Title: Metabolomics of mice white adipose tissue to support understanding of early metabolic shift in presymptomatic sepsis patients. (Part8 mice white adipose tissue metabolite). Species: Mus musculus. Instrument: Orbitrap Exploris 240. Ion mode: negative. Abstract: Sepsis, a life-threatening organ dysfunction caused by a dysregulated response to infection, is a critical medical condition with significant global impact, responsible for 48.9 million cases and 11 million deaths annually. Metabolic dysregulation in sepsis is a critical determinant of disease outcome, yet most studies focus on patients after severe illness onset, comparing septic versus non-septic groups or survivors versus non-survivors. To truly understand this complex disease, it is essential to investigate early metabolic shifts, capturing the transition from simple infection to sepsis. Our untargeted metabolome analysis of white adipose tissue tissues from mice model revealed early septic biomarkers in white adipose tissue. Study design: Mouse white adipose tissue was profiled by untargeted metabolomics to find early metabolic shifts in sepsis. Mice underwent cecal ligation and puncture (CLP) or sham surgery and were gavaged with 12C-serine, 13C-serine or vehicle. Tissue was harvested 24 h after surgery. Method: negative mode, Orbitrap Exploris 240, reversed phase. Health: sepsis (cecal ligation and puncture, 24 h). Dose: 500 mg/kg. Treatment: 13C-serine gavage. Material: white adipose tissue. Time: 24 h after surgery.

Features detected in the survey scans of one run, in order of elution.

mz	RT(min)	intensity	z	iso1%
275.906	1.01	5.5e4	-	-
405.864	1.01	5.3e4	-	-
304.871	1.02	3.2e5	1	22
402.917	1.02	3.2e5	1	36
302.874	1.02	3.1e5	-	-
548.852	1.02	2.4e5	1	25
564.829	1.02	2.2e5	1	14
131.984	1.02	2.0e5	1	16
312.903	1.02	1.7e5	-	-
450.844	1.02	1.6e5	-	-
144.904	1.02	1.6e5	-	-
328.880	1.02	1.4e5	-	-
532.875	1.02	1.4e5	-	-
110.943	1.02	1.2e5	-	-
154.933	1.02	1.2e5	-	-
118.966	1.02	1.1e5	-	-
314.900	1.02	1.1e5	-	-
325.881	1.02	1.1e5	-	-
308.907	1.02	1.1e5	-	-
188.894	1.02	1.1e5	-	-
274.879	1.02	9.7e4	-	-
318.852	1.02	9.2e4	-	-
678.810	1.02	9.0e4	-	-
306.907	1.02	9.0e4	-	-
276.876	1.02	8.9e4	-	-
808.768	1.02	8.9e4	-	-
150.954	1.02	8.5e4	-	-
327.877	1.02	8.4e4	-	-
190.891	1.02	8.2e4	-	-
100.914	1.02	8.1e4	-	-
316.899	1.02	7.7e4	-	-
102.911	1.02	7.0e4	-	-
694.787	1.02	6.7e4	-	-
330.877	1.02	6.5e4	-	-
436.866	1.02	6.0e4	-	-
278.875	1.02	6.0e4	-	-
292.929	1.02	5.5e4	-	-
276.897	1.02	5.5e4	-	-
102.989	1.02	5.0e4	-	-
284.908	1.02	5.0e4	-	-
322.847	1.02	4.7e4	-	-
276.914	1.02	4.7e4	-	-
260.919	1.02	4.6e4	-	-
662.833	1.02	4.6e4	-	-
294.880	1.03	1.6e5	-	-
178.865	1.03	1.2e5	-	-
296.877	1.03	7.6e4	1	30
317.887	1.03	7.0e4	-	-
306.829	1.03	6.2e4	-	-
336.821	1.03	5.6e4	-	-
112.940	1.03	5.4e4	-	-
305.909	1.03	5.4e4	-	-
334.824	1.03	5.2e4	-	-
192.890	1.03	5.0e4	-	-
140.868	1.03	4.8e4	-	-
148.900	1.03	4.5e4	-	-
136.872	1.04	2.6e5	-	-
182.860	1.04	7.5e4	-	-
136.984	1.04	5.2e4	-	-
310.857	1.04	5.2e4	-	-
625.187	1.06	1.7e5	-	-
152.978	1.06	1.3e5	-	-
226.966	1.07	1.5e5	-	-
121.913	1.08	3.2e5	-	-
242.944	1.08	2.4e5	-	-
327.010	1.09	3.0e5	-	-
130.958	1.09	2.5e5	-	-
258.916	1.09	1.7e5	-	-
342.984	1.09	1.5e5	-	-
326.904	1.09	1.5e5	-	-
580.804	1.09	7.8e4	-	-
192.929	1.09	6.6e4	-	-
198.918	1.10	1.9e5	-	-
176.936	1.10	1.7e5	-	-
194.946	1.10	8.7e4	-	-
378.981	1.10	5.0e4	-	-
132.946	1.12	2.7e5	-	-
316.981	1.12	1.8e5	-	-
221.060	1.12	1.5e5	-	-
177.913	1.12	1.4e5	-	-
258.039	1.12	1.3e5	-	-
168.991	1.12	8.9e4	-	-
289.033	1.12	8.8e4	-	-
199.795	1.13	2.5e5	-	-
191.995	1.13	2.5e5	-	-
243.966	1.13	2.5e5	-	-
203.087	1.13	1.9e5	-	-
107.045	1.13	1.9e5	-	-
203.074	1.13	1.3e5	-	-
220.814	1.13	1.2e5	-	-
101.024	1.13	1.0e5	-	-
199.937	1.13	1.0e5	-	-
211.831	1.13	1.0e5	-	-
126.881	1.13	6.7e4	-	-
129.019	1.14	1.9e5	-	-
201.071	1.14	1.6e5	-	-
88.040	1.14	1.1e5	-	-
87.009	1.14	9.2e4	-	-
267.072	1.14	8.2e4	-	-
129.867	1.14	7.3e4	-	-
